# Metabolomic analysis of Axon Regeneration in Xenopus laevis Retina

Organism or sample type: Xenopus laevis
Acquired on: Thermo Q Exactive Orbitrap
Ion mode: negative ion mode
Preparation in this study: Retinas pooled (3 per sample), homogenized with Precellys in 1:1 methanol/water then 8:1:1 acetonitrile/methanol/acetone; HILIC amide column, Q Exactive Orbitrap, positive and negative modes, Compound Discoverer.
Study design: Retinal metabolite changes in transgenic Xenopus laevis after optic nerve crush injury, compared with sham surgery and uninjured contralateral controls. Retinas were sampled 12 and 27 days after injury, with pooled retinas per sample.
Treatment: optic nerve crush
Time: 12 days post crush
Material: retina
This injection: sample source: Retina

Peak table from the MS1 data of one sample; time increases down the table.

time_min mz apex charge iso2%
2.91 172.867 1.6e4 - -
2.91 231.071 1.3e4 - -
2.91 166.832 1.2e4 - -
2.91 91.012 1.2e4 - -
2.91 182.896 1.1e4 - -
2.91 321.103 1.1e4 - -
2.91 284.081 1.0e4 - -
2.91 158.978 8.5e3 - -
2.91 218.103 8.4e3 - -
2.91 124.923 8.0e3 - -
2.91 170.943 7.2e3 - -
2.91 90.993 7.1e3 - -
2.91 135.075 6.9e3 - -
2.91 243.796 6.8e3 - -
2.91 188.932 6.6e3 - -
2.91 179.840 6.4e3 - -
2.91 204.944 6.2e3 - -
2.91 433.236 5.9e3 - -
2.91 206.789 5.9e3 - -
2.91 157.862 5.4e3 - -
2.91 115.003 5.4e3 - -
2.91 214.880 5.0e3 - -
2.91 207.918 4.8e3 - -
2.91 130.991 4.7e3 - -
2.91 150.941 4.7e3 - -
2.91 289.068 4.7e3 - -
2.91 210.823 3.9e3 - -
2.91 109.982 3.8e3 - -
2.91 789.452 3.3e3 - -
2.91 302.028 3.2e3 - -
2.91 164.101 3.1e3 - -
2.91 226.801 2.8e3 - -
2.91 240.929 2.7e3 - -
2.91 195.838 2.5e3 - -
2.92 136.909 8.2e3 - -
2.92 90.994 7.7e3 - -
2.92 203.844 6.8e3 - -
2.92 91.025 6.4e3 - -
2.92 171.870 5.8e3 - -
2.92 90.999 5.5e3 - -
2.92 145.949 3.5e3 - -
2.94 210.071 3.3e3 - -
2.94 536.065 2.8e3 - -
2.99 68.994 5.2e4 - -
2.99 153.991 1.7e4 - -
2.99 110.999 1.2e4 - -
2.99 362.970 1.0e4 - -
2.99 135.019 8.5e3 - -
2.99 387.026 5.5e3 - -
2.99 256.822 5.0e3 - -
2.99 423.207 5.0e3 - -
2.99 245.793 4.8e3 - -
2.99 468.078 4.2e3 - -
2.99 272.062 4.0e3 - -
2.99 129.018 4.0e3 - -
2.99 484.264 3.7e3 - -
2.99 197.817 3.5e3 - -
2.99 192.051 3.3e3 - -
2.99 231.984 2.9e3 - -
2.99 173.108 2.9e3 - -
3.01 172.083 4.0e4 - -
3.01 178.977 3.3e4 - -
3.01 194.988 3.0e4 - -
3.01 197.802 2.1e4 - -
3.01 112.982 2.1e4 - -
3.01 258.985 1.6e4 - -
3.01 195.806 1.4e4 - -
3.01 236.096 1.2e4 - -
3.01 84.989 4.2e3 - -
3.01 218.986 4.0e3 - -
3.01 230.986 3.1e3 - -
3.01 112.996 3.0e3 - -
3.01 345.983 2.8e3 - -
3.03 186.001 5.4e4 - -
3.03 381.160 3.5e4 - -
3.03 102.956 1.8e4 - -
3.03 294.982 1.8e4 - -
3.03 159.869 1.2e4 - -
3.03 92.927 4.9e3 - -
3.03 236.081 4.6e3 - -
3.03 197.799 3.1e3 - -
3.03 117.055 2.6e3 - -
3.05 180.972 5.6e4 - -
3.05 137.008 2.7e4 - -
3.05 129.975 2.3e4 - -
3.05 197.803 2.0e4 - -
3.05 316.948 1.6e4 - -
3.05 219.855 1.2e4 - -
3.05 221.852 1.0e4 - -
3.05 199.800 9.0e3 - -
3.05 273.827 8.2e3 - -
3.05 177.844 6.1e3 - -
3.05 126.880 5.9e3 - -
3.05 238.932 5.7e3 - -
3.05 209.004 5.5e3 - -
3.05 140.912 4.5e3 - -
3.05 152.925 4.3e3 - -
3.05 308.998 3.9e3 - -
3.05 223.849 3.8e3 - -
3.05 248.973 3.5e3 - -
